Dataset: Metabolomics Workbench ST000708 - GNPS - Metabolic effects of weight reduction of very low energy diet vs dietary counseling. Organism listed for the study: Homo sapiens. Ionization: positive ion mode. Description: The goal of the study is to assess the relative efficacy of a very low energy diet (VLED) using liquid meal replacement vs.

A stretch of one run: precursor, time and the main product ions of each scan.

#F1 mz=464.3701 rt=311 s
mz	Intensity
74.097	0.449
343.013	0.555
343.050	0.058
429.106	0.065
431.071	0.336
431.090	0.108
432.385	0.098
447.109	0.584
447.338	0.066
464.377	1.000

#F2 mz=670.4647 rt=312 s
mz	Intensity
119.082	0.353
189.162	0.080
364.179	0.148
385.308	0.152
501.346	0.130
501.360	0.087
519.367	0.634
608.232	0.048
610.235	0.144
653.372	0.149
653.429	0.843
653.474	1.000
653.494	0.281

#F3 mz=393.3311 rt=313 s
mz	Intensity
71.089	0.045
149.023	0.939
150.027	1.000
151.028	0.536
167.036	0.091
168.036	0.109
169.040	0.092
281.163	0.084
310.142	0.062
393.331	0.614

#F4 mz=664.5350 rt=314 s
mz	Intensity
199.171	0.033
227.201	0.456
255.228	0.026
662.429	0.020
664.535	1.000

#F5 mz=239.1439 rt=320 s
mz	Intensity
77.037	0.151
84.085	0.177
105.031	0.564
110.025	0.226
121.100	0.142
127.052	0.436
152.073	0.345
155.048	0.750
163.072	1.000
170.082	0.449
170.090	0.112
197.093	0.561
197.139	0.121
211.142	0.125

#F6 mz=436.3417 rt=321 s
mz	Intensity
149.022	0.714
167.034	0.150
261.150	0.090
279.159	0.162
391.284	1.000

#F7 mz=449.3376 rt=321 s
mz	Intensity
59.063	0.586
366.183	0.027
449.338	1.000

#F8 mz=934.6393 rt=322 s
mz	Intensity
415.183	0.054
527.292	0.187
619.291	0.085
637.291	0.057
639.436	0.058
675.352	0.041
693.357	0.077
693.391	0.046
731.424	0.053
749.439	0.189
787.491	0.043
805.478	0.062
874.457	0.047
934.650	1.000

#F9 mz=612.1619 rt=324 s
mz	Intensity
207.029	0.155
223.064	0.292
266.995	0.180
281.051	1.000
297.079	0.364
299.069	0.086
339.037	0.046
355.077	0.954
357.067	0.109
371.106	0.096
373.084	0.144
595.135	0.101
595.210	0.061

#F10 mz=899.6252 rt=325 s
mz	Intensity
100.114	0.046
219.173	0.014
279.093	0.013
457.192	0.017
621.307	0.010
666.515	0.015
755.449	0.011
870.064	0.012
899.625	1.000

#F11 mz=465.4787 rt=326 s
mz	Intensity
74.099	0.113
75.097	0.040
83.089	0.056
84.084	0.038
100.113	0.347
166.058	0.060
432.350	0.118
432.363	0.171
432.372	0.021
448.357	0.174
448.421	0.240
465.477	1.000

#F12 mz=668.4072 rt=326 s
mz	Intensity
159.081	0.150
215.148	0.220
231.075	0.054
253.120	0.077
271.207	0.070
365.249	0.054
539.242	0.064
539.272	0.099
595.316	0.572
595.361	0.078
623.342	0.071
651.378	1.000
651.417	0.181
668.404	0.301

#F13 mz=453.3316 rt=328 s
mz	Intensity
187.036	0.285
333.121	0.021
352.342	0.043
453.334	1.000

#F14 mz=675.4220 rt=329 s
mz	Intensity
548.521	0.028
615.173	0.335
616.163	0.030
616.185	0.075
617.181	0.239
617.214	0.030
675.428	1.000

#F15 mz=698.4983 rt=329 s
mz	Intensity
119.087	0.150
413.325	0.124
521.144	0.028
533.366	0.127
638.148	0.388
653.436	0.365
653.461	0.031
698.501	1.000

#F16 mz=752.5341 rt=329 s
mz	Intensity
146.981	0.112
547.470	0.198
569.452	0.812
693.444	1.000

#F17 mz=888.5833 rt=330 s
mz	Intensity
59.062	0.020
442.310	0.015
450.303	0.023
564.223	0.026
628.530	0.018
693.457	0.029
752.525	0.080
768.493	0.020
800.537	0.021
828.497	0.084
828.527	0.114
828.552	0.053
852.493	0.021
888.589	1.000

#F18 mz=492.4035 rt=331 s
mz	Intensity
100.114	0.132
102.129	0.731
149.025	0.116
165.086	0.077
251.041	0.086
307.106	0.178
363.170	0.373
391.286	0.092
411.100	0.073
419.234	0.258
429.376	1.000
447.357	0.073
447.378	0.096
475.299	0.521

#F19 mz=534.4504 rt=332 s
mz	Intensity
88.074	0.047
88.112	0.969
144.116	0.080
363.164	0.172
419.224	0.068
439.132	0.105
517.327	0.046
517.344	0.266
534.451	1.000

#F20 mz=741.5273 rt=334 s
mz	Intensity
146.979	0.048
184.071	0.681
350.365	0.112
558.491	0.306
569.458	0.380
682.484	0.208
693.437	0.157
730.518	0.577
730.543	1.000
731.555	0.162

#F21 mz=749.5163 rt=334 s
mz	Intensity
184.063	0.045
337.282	0.010
339.284	0.010
450.288	0.094
450.304	0.070
478.294	0.036
502.319	0.062
502.340	0.062
547.477	0.058
566.490	0.099
616.204	0.041
635.426	0.112
690.482	0.189
749.516	1.000

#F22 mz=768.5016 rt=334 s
mz	Intensity
162.956	0.006
184.072	0.027
203.175	0.007
310.277	0.033
361.274	0.133
408.244	0.008
583.509	0.010
585.419	0.014
709.418	0.117
768.501	1.000

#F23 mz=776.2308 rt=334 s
mz	Intensity
223.062	0.051
267.000	0.063
281.050	0.165
297.083	0.060
341.016	0.160
355.069	0.355
371.100	0.376
429.089	0.192
445.122	0.202
503.109	0.154
519.136	0.044
741.192	0.132
773.753	0.025
776.232	1.000

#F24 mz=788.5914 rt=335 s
mz	Intensity
184.073	0.113
603.525	0.153
730.536	1.000
788.581	0.283

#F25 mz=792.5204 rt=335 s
mz	Intensity
184.074	0.045
310.272	0.035
339.284	0.095
385.272	0.261
409.169	0.068
431.219	0.031
490.289	0.123
603.518	0.119
603.563	0.016
733.443	0.027
775.551	0.158
792.516	1.000

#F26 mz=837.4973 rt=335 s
mz	Intensity
569.455	0.032
652.540	0.191
693.449	0.062
752.521	0.355
837.501	1.000

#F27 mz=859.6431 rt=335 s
mz	Intensity
413.263	1.000
469.325	0.328
469.348	0.114
674.530	0.082

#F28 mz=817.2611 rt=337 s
mz	Intensity
59.063	0.088
179.107	0.143
184.073	0.061
219.174	0.460
220.175	0.106
233.193	0.085
470.234	0.128
526.284	0.070
632.319	0.094
688.401	0.162
730.534	0.309
800.527	0.348
800.572	0.066
817.263	1.000

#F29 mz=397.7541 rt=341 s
mz	Intensity
124.998	0.067
162.947	0.047
163.017	0.088
293.170	0.073
293.183	0.060
319.194	1.000
397.755	0.308

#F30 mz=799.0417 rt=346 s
mz	Intensity
391.283	0.787
392.285	0.813
392.310	0.148
460.241	0.160
613.515	0.924
614.512	0.308
626.565	0.249
666.478	0.578
719.464	0.200
725.557	0.402
769.023	1.000
778.535	0.278
796.527	0.211
799.043	0.211
